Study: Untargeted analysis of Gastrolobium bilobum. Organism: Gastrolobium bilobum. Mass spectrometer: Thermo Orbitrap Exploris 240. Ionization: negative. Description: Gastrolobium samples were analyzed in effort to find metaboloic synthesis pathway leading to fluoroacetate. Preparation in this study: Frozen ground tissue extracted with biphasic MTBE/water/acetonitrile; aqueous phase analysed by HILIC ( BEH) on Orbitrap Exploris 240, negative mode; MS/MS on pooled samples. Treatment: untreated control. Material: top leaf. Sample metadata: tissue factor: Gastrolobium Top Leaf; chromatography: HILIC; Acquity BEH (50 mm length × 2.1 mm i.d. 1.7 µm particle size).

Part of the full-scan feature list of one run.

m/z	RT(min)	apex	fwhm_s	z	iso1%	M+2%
399.830	0.44	1.2e5	2	-	-	-
66.010	0.44	1.2e5	2	-	-	-
352.992	0.44	1.1e5	3	-	-	-
283.989	0.44	7.8e4	2	-	-	-
249.892	0.44	5.3e5	6	-	-	-
194.906	0.44	2.9e5	6	-	-	-
200.020	0.44	1.4e5	3	-	-	-
304.087	0.45	3.6e5	2	-	-	-
227.059	0.45	1.7e5	3	-	-	-
338.875	0.45	1.6e5	4	-	-	-
188.904	0.45	1.4e5	4	-	-	-
365.849	0.45	1.2e5	6	-	-	-
164.938	0.45	1.1e5	7	-	-	-
284.901	0.45	9.5e4	1	-	-	-
332.895	0.45	1.6e5	7	-	-	-
263.917	0.45	1.2e5	2	-	-	-
252.916	0.45	9.2e4	2	-	-	-
162.914	0.45	4.2e5	6	-	-	-
62.985	0.45	4.0e5	6	-	-	-
115.921	0.45	1.9e5	6	-	-	-
204.932	0.45	1.4e5	3	-	-	-
168.989	0.45	7.9e4	1	-	-	-
246.895	0.45	4.5e5	7	-	-	-
396.151	0.45	2.9e5	2	-	-	-
206.910	0.45	2.5e5	6	-	-	-
224.871	0.45	1.2e5	7	-	-	-
645.121	0.45	9.5e4	2	-	-	-
290.070	0.46	1.1e5	7	-	-	-
190.842	0.46	6.9e4	1	-	-	-
263.016	0.46	4.1e5	12	-	-	-
161.885	0.46	1.6e5	4	-	-	-
103.919	0.46	9.5e4	7	-	-	-
195.900	0.46	9.5e4	5	-	-	-
124.981	0.46	7.1e4	1	-	-	-
334.884	0.46	2.4e5	6	-	-	-
405.037	0.46	1.2e5	7	-	-	-
191.020	0.46	1.0e5	3	-	-	-
232.859	0.46	9.0e4	7	-	-	-
294.047	0.46	8.9e4	2	-	-	-
93.008	0.46	4.7e5	14	-	-	-
266.912	0.46	2.1e5	5	-	-	-
219.919	0.46	1.2e5	4	-	-	-
202.073	0.46	9.8e4	2	-	-	-
222.830	0.46	7.6e4	2	-	-	-
248.885	0.46	7.2e4	2	-	-	-
204.085	0.46	7.1e4	2	-	-	-
311.857	0.47	2.5e5	7	-	-	-
288.911	0.47	2.4e5	7	-	-	-
273.096	0.47	1.6e5	2	-	-	-
222.874	0.47	1.5e5	7	-	-	-
220.927	0.47	7.7e4	6	-	-	-
307.865	0.47	5.3e4	2	-	-	-
474.041	0.47	6.7e4	1	-	-	-
283.902	0.47	1.2e5	3	-	-	-
480.245	0.47	9.8e4	4	-	-	-
279.928	0.47	9.1e4	2	-	-	-
326.109	0.47	8.6e4	2	-	-	-
250.899	0.47	8.1e4	4	-	-	-
99.926	0.47	7.1e4	1	-	-	-
195.912	0.47	6.6e4	1	-	-	-
273.883	0.47	4.2e5	6	-	-	-
313.935	0.47	1.1e5	6	-	-	-
237.887	0.47	1.1e5	3	-	-	-
148.970	0.47	9.3e4	6	-	-	-
241.874	0.47	9.1e4	2	-	-	-
344.979	0.47	5.9e4	1	-	-	-
245.903	0.48	6.3e5	7	-	-	-
186.906	0.48	2.7e5	6	-	-	-
233.878	0.48	1.5e5	6	-	-	-
245.984	0.48	1.2e5	6	-	-	-
227.061	0.48	1.3e5	1	-	-	-
402.838	0.48	1.2e5	6	-	-	-
60.475	0.48	1.1e5	2	-	-	-
163.897	0.48	9.1e4	2	-	-	-
431.192	0.48	3.0e5	1	-	-	-
292.896	0.48	1.0e5	3	-	-	-
184.032	0.48	9.6e4	2	-	-	-
246.864	0.48	7.9e4	2	-	-	-
241.924	0.48	7.8e4	3	-	-	-
226.869	0.48	5.2e4	1	-	-	-
316.931	0.49	1.3e5	6	-	-	-
228.905	0.49	8.9e4	3	-	-	-
392.156	0.49	6.9e4	1	-	-	-
187.061	0.49	6.3e4	1	-	-	-
60.975	0.49	6.1e4	1	-	-	-
299.892	0.49	3.1e5	4	-	-	-
278.068	0.49	3.0e5	2	-	-	-
256.086	0.49	1.1e5	1	-	-	-
394.172	0.49	3.4e5	2	-	-	-
243.893	0.49	2.6e5	1	-	-	-
159.919	0.49	2.2e5	6	-	-	-
360.094	0.49	1.0e5	1	-	-	-
196.907	0.49	8.2e4	3	-	-	-
214.873	0.49	6.7e4	3	-	-	-
50.022	0.49	6.2e4	1	-	-	-
254.052	0.49	5.4e4	1	-	-	-
212.911	0.49	8.9e4	2	-	-	-
294.042	0.49	8.9e4	1	-	-	-
362.073	0.49	8.6e4	2	-	-	-
369.959	0.49	5.5e4	1	-	-	-
385.848	0.50	1.6e5	3	-	-	-
261.875	0.50	1.4e5	6	-	-	-
243.887	0.50	1.4e5	4	-	-	-
435.188	0.50	1.4e5	1	-	-	-
236.909	0.50	9.2e4	2	-	-	-
377.182	0.50	8.2e4	2	-	-	-
332.884	0.50	7.6e4	1	-	-	-
241.920	0.50	1.2e5	2	-	-	-
420.151	0.50	9.6e4	4	-	-	-
231.883	0.50	7.5e4	6	-	-	-
290.908	0.50	7.5e4	2	-	-	-
146.035	0.50	6.4e4	1	-	-	-
191.056	0.50	1.7e5	2	-	-	-
173.046	0.50	1.3e5	2	-	-	-
209.949	0.50	1.2e5	6	-	-	-
171.947	0.50	8.5e4	1	-	-	-
382.840	0.50	2.5e5	6	-	-	-
390.104	0.51	1.4e5	2	-	-	-
467.974	0.51	1.0e5	2	-	-	-
60.475	0.51	8.5e4	2	-	-	-
219.919	0.51	8.2e4	1	-	-	-
242.906	0.51	7.0e4	2	-	-	-
416.820	0.51	5.6e4	2	-	-	-
247.917	0.51	3.1e5	7	-	-	-
204.085	0.51	7.7e4	4	-	-	-
243.916	0.51	1.5e5	1	-	-	-
363.120	0.51	1.0e5	3	-	-	-
432.188	0.51	9.5e4	2	-	-	-
352.992	0.51	7.9e4	3	-	-	-
360.915	0.51	7.6e4	1	-	-	-
201.906	0.51	6.0e4	3	-	-	-
134.895	0.51	4.7e5	6	-	-	-
249.922	0.51	2.3e5	7	-	-	-
400.118	0.51	8.4e4	1	-	-	-
236.953	0.51	8.2e4	1	-	-	-
158.993	0.51	5.9e4	1	-	-	-
241.083	0.51	5.6e4	1	-	-	-
411.119	0.51	5.2e4	1	-	-	-
309.860	0.52	6.2e5	7	-	-	-
376.089	0.52	2.1e5	1	-	-	-
211.921	0.52	6.8e4	1	-	-	-
253.889	0.52	6.7e4	1	-	-	-
448.110	0.52	2.1e5	2	-	-	-
287.089	0.52	2.0e5	2	-	-	-
136.892	0.52	1.9e5	5	-	-	-
426.116	0.52	1.4e5	2	-	-	-
231.037	0.52	9.4e4	1	-	-	-
319.889	0.52	9.3e4	7	-	-	-
231.924	0.52	6.9e4	1	-	-	-
350.052	0.52	6.4e4	1	-	-	-
329.088	0.52	2.1e5	2	-	-	-
389.064	0.52	1.8e5	2	-	-	-
434.203	0.52	1.8e5	2	-	-	-
504.173	0.52	1.2e5	2	-	-	-
66.010	0.52	1.1e5	3	-	-	-
225.870	0.52	9.0e4	4	-	-	-
283.989	0.52	5.9e4	3	-	-	-
249.849	0.52	4.4e5	1	-	-	-
352.068	0.52	4.0e5	3	1	23	-
145.924	0.52	1.7e5	18	-	-	-
294.076	0.52	1.6e5	2	-	-	-
316.921	0.52	1.5e5	2	-	-	-
236.830	0.52	7.8e4	2	-	-	-
98.939	0.52	7.5e4	3	-	-	-
200.020	0.53	1.3e5	2	-	-	-
184.032	0.53	9.9e4	2	-	-	-
142.929	0.53	8.4e4	6	-	-	-
197.852	0.53	7.8e4	2	-	-	-
201.077	0.53	7.0e4	3	-	-	-
234.855	0.53	6.2e4	1	-	-	-
237.008	0.53	5.7e4	8	-	-	-
282.841	0.53	2.0e5	1	-	-	-
263.890	0.53	1.5e5	3	-	-	-
168.887	0.53	1.5e5	3	-	-	-
284.838	0.53	1.4e5	2	-	-	-
170.884	0.53	6.4e4	2	-	-	-
195.855	0.53	6.0e4	1	-	-	-
222.830	0.53	2.9e5	1	-	-	-
261.892	0.53	1.7e5	2	-	-	-
197.808	0.53	1.5e5	3	-	-	-
226.824	0.53	1.1e5	1	-	-	-
168.041	0.53	8.1e4	2	-	-	-
383.848	0.53	7.8e4	1	-	-	-
385.114	0.53	6.4e4	1	-	-	-
224.827	0.53	2.5e5	1	-	-	-
212.885	0.53	2.5e5	4	-	-	-
186.898	0.53	2.2e5	3	-	-	-
195.811	0.53	1.7e5	1	-	-	-
215.881	0.53	1.3e5	4	-	-	-
188.895	0.53	9.2e4	2	-	-	-
292.896	0.53	8.5e4	4	-	-	-
231.081	0.54	2.4e5	2	-	-	-
213.884	0.54	2.1e5	3	-	-	-
316.909	0.54	9.5e4	5	-	-	-
301.863	0.54	7.1e4	1	-	-	-
199.805	0.54	6.7e4	2	-	-	-
168.067	0.54	5.8e4	2	-	-	-
255.822	0.54	5.2e5	2	-	-	-
257.819	0.54	4.9e5	2	-	-	-
203.050	0.54	4.1e5	2	-	-	-
259.816	0.54	1.8e5	2	-	-	-
297.869	0.54	1.6e5	2	-	-	-
153.869	0.54	7.1e4	4	-	-	-
266.045	0.54	1.6e5	2	-	-	-
299.866	0.54	1.3e5	2	-	-	-
366.857	0.54	9.9e4	4	-	-	-
229.901	0.54	9.2e4	4	-	-	-
335.077	0.54	9.1e4	2	-	-	-
157.051	0.54	6.9e4	2	-	-	-
417.213	0.54	6.3e4	1	-	-	-
355.103	0.54	3.7e5	2	1	20	-
289.072	0.54	2.3e5	2	1	12	-
300.109	0.54	7.1e4	2	-	-	-
196.853	0.54	6.4e4	4	-	-	-
282.047	0.54	6.1e4	2	-	-	-
116.035	0.54	1.4e5	3	-	-	-
194.856	0.54	7.7e4	4	-	-	-
294.047	0.54	7.2e4	3	-	-	-
304.104	0.55	1.3e5	3	1	17	-
244.976	0.55	7.2e4	2	-	-	-
171.947	0.55	6.0e4	4	-	-	-
163.929	0.55	5.6e4	5	-	-	-
145.051	0.55	4.6e5	2	1	7	-
189.040	0.56	9.5e4	5	-	-	-
302.088	0.56	8.0e4	2	-	-	-
499.180	0.56	8.2e4	3	-	-	-
275.906	0.56	7.6e4	4	-	-	-
191.855	0.56	1.5e5	4	-	-	-
141.868	0.56	6.0e4	5	-	-	-
239.093	0.57	1.8e5	2	-	-	-
132.868	0.57	1.7e5	9	-	-	-
241.108	0.57	1.2e5	2	-	-	-
431.192	0.57	6.5e5	3	1	21	-
357.098	0.57	1.1e5	4	-	-	-
185.866	0.57	8.7e4	5	-	-	-
119.947	0.57	6.3e4	7	-	-	-
199.887	0.57	5.9e4	3	-	-	-
197.890	0.58	1.3e5	5	-	-	-
197.963	0.58	1.4e5	3	-	-	-
175.981	0.58	9.1e4	4	-	-	-
314.013	0.58	8.8e4	3	-	-	-
447.134	0.58	7.0e4	5	-	-	-
510.089	0.59	1.3e5	2	-	-	-
287.002	0.59	1.2e5	3	-	-	-
299.919	0.59	1.0e5	20	-	-	-
211.061	0.59	8.2e4	2	-	-	-
305.013	0.59	7.1e4	2	-	-	-
274.057	0.59	8.5e4	2	-	-	-
167.837	0.59	5.9e4	4	-	-	-
169.834	0.59	8.7e4	3	-	-	-
143.035	0.59	8.3e4	4	-	-	-
244.985	0.59	7.8e4	13	-	-	-
164.836	0.59	5.7e4	5	-	-	-
447.093	0.59	2.2e5	3	1	26	-
126.936	0.59	1.0e5	1	-	-	-
396.151	0.60	1.7e5	3	1	15	-
128.933	0.60	7.1e4	1	-	-	-
162.839	0.60	1.6e5	5	-	-	-
389.135	0.60	1.3e5	4	-	-	-
253.031	0.60	1.2e5	6	-	-	-
99.045	0.60	8.8e4	3	-	-	-
379.161	0.60	7.4e4	2	-	-	-
273.095	0.60	7.4e4	2	-	-	-
160.842	0.60	2.0e5	4	-	-	-
189.077	0.60	1.6e5	3	-	-	-
134.865	0.60	1.4e5	27	-	-	-
267.087	0.60	1.4e5	3	-	-	-
117.019	0.60	9.1e4	2	-	-	-
193.035	0.60	6.3e4	2	-	-	-
335.891	0.60	5.6e4	4	-	-	-
171.066	0.60	3.6e5	2	1	12	-
174.059	0.60	1.9e5	3	-	-	-
190.077	0.60	1.7e5	1	-	-	-
80.975	0.60	1.6e5	3	-	-	-
382.162	0.60	1.0e5	3	-	-	-
319.166	0.60	1.0e5	2	-	-	-
63.993	0.60	9.8e4	2	-	-	-
173.082	0.60	9.4e4	2	-	-	-
87.009	0.60	8.9e4	3	-	-	-
214.108	0.60	8.6e4	2	-	-	-
231.027	0.60	6.4e4	3	-	-	-
236.041	0.60	6.3e4	2	-	-	-
157.968	0.61	3.4e5	2	-	-	-
173.046	0.61	2.8e5	2	-	-	-
235.926	0.61	2.7e5	28	-	-	-
233.930	0.61	2.4e5	12	-	-	-
190.965	0.61	2.3e5	2	-	-	-
215.093	0.61	9.8e4	2	-	-	-
174.963	0.61	5.8e4	3	-	-	-
89.024	0.61	4.5e5	3	-	-	-
118.993	0.61	3.1e5	15	-	-	-
185.963	0.61	2.1e5	3	-	-	-
129.056	0.61	1.6e5	2	-	-	-
404.120	0.61	1.2e5	2	-	-	-
129.976	0.61	1.1e5	9	-	-	-
293.176	0.61	7.7e4	3	-	-	-
248.963	0.61	5.8e4	2	-	-	-
247.963	0.61	5.5e5	2	-	-	-
146.939	0.61	4.7e5	28	-	-	-
185.082	0.61	4.6e5	2	1	12	-
187.061	0.61	3.8e5	4	-	-	-
201.957	0.61	2.6e5	3	-	-	-
280.104	0.61	2.1e5	2	1	20	-
311.169	0.61	1.7e5	3	-	-	-
68.996	0.61	1.7e5	4	-	-	-
258.916	0.61	1.6e5	5	-	-	-
325.184	0.61	1.6e5	3	-	-	-
129.019	0.61	1.3e5	2	-	-	-
344.979	0.61	1.0e5	6	-	-	-
161.046	0.61	9.7e4	4	-	-	-
168.989	0.61	9.0e4	5	-	-	-
182.993	0.61	6.9e4	1	-	-	-
147.066	0.61	6.6e4	1	-	-	-
187.098	0.61	6.3e4	2	-	-	-
139.004	0.61	5.7e4	2	-	-	-
199.061	0.61	5.4e4	2	-	-	-
173.963	0.61	5.1e5	3	-	-	-
208.986	0.61	1.5e5	3	-	-	-
297.153	0.61	1.2e5	3	-	-	-
361.070	0.61	9.7e4	2	-	-	-
165.023	0.61	8.3e4	12	-	-	-
82.972	0.61	7.1e4	2	-	-	-
57.976	0.61	7.0e4	4	-	-	-
265.148	0.61	5.1e4	2	-	-	-
433.208	0.62	5.8e5	4	1	22	-
507.114	0.62	2.5e5	4	1	27	-
387.130	0.62	9.2e4	2	-	-	-
185.947	0.62	5.7e4	4	-	-	-
425.176	0.62	5.4e4	3	-	-	-
201.077	0.62	1.3e5	2	-	-	-
371.099	0.62	1.1e5	2	-	-	-
349.867	0.62	7.9e4	4	-	-	-
221.964	0.62	6.2e4	2	-	-	-
203.937	0.62	5.5e4	2	-	-	-
245.984	0.62	5.2e4	3	-	-	-
375.166	0.62	5.1e4	2	-	-	-
229.937	0.62	3.8e5	13	-	-	-
423.179	0.62	1.5e5	3	-	-	-
53.012	0.62	1.4e5	1	-	-	-
113.989	0.62	9.3e4	5	-	-	-
252.047	0.62	7.4e4	2	-	-	-
423.161	0.62	5.5e4	7	-	-	-
186.934	0.62	5.3e4	6	-	-	-
300.109	0.62	2.4e5	2	-	-	-
336.086	0.62	6.9e4	2	-	-	-
386.841	0.62	5.6e4	7	-	-	-
267.953	0.62	5.2e4	14	-	-	-
188.950	0.62	5.1e4	2	-	-	-
188.942	0.63	8.9e4	8	-	-	-
438.162	0.63	5.8e4	2	-	-	-
296.100	0.63	1.6e5	7	-	-	-
421.164	0.63	1.5e5	7	-	-	-
363.105	0.63	1.2e5	2	-	-	-
346.114	0.63	1.2e5	3	-	-	-
570.110	0.63	5.9e4	5	-	-	-
249.942	0.63	6.6e4	9	-	-	-
501.195	0.64	7.9e4	4	1	25	-
175.981	0.64	6.6e4	4	-	-	-
171.947	0.64	8.5e4	2	-	-	-
231.081	0.65	2.0e5	4	-	-	-
394.172	0.65	1.3e5	4	1	23	-
170.046	0.66	6.9e4	2	-	-	-
215.056	0.66	1.5e5	3	-	-	-
102.020	0.67	1.5e5	3	-	-	-
377.182	0.67	1.1e5	4	-	-	-
376.088	0.67	5.8e4	2	-	-	-
541.103	0.67	4.4e5	7	-	-	-
97.029	0.67	1.9e5	2	-	-	-
337.078	0.67	8.5e4	2	-	-	-
561.065	0.67	6.7e4	5	-	-	-
562.081	0.67	6.5e4	6	-	-	-
546.095	0.67	5.7e4	5	-	-	-
173.926	0.68	3.6e5	8	-	-	-
273.023	0.68	2.1e5	3	1	14	-
351.057	0.68	6.5e4	3	-	-	-
244.007	0.68	5.7e4	2	-	-	-
637.141	0.68	5.5e4	2	-	-	-
222.026	0.68	3.4e5	2	-	-	-
325.093	0.68	2.4e5	3	1	19	-
129.936	0.68	1.6e5	9	-	-	-
213.017	0.68	1.2e5	5	-	-	-
323.020	0.68	7.2e4	1	-	-	-
93.008	0.68	3.9e5	5	-	-	-
545.091	0.68	1.8e5	6	-	-	-
513.081	0.68	1.1e5	7	1	24	-
53.123	0.68	9.3e4	6	-	-	-
319.067	0.68	7.6e4	2	-	-	-
241.952	0.68	5.7e4	3	-	-	-
227.055	0.68	5.1e4	5	-	-	-
53.012	0.68	4.0e5	6	-	-	-
132.030	0.68	1.7e5	2	-	-	-
623.034	0.68	8.1e4	5	-	-	-
60.012	0.68	7.1e4	4	-	-	-
194.906	0.69	1.1e5	7	-	-	-
291.033	0.69	2.5e5	4	-	-	-
341.030	0.69	6.7e4	4	-	-	-
295.115	0.69	6.0e4	2	-	-	-
232.119	0.69	5.1e4	3	-	-	-
240.036	0.69	5.2e5	4	-	-	-
390.870	0.69	1.4e5	9	-	-	-
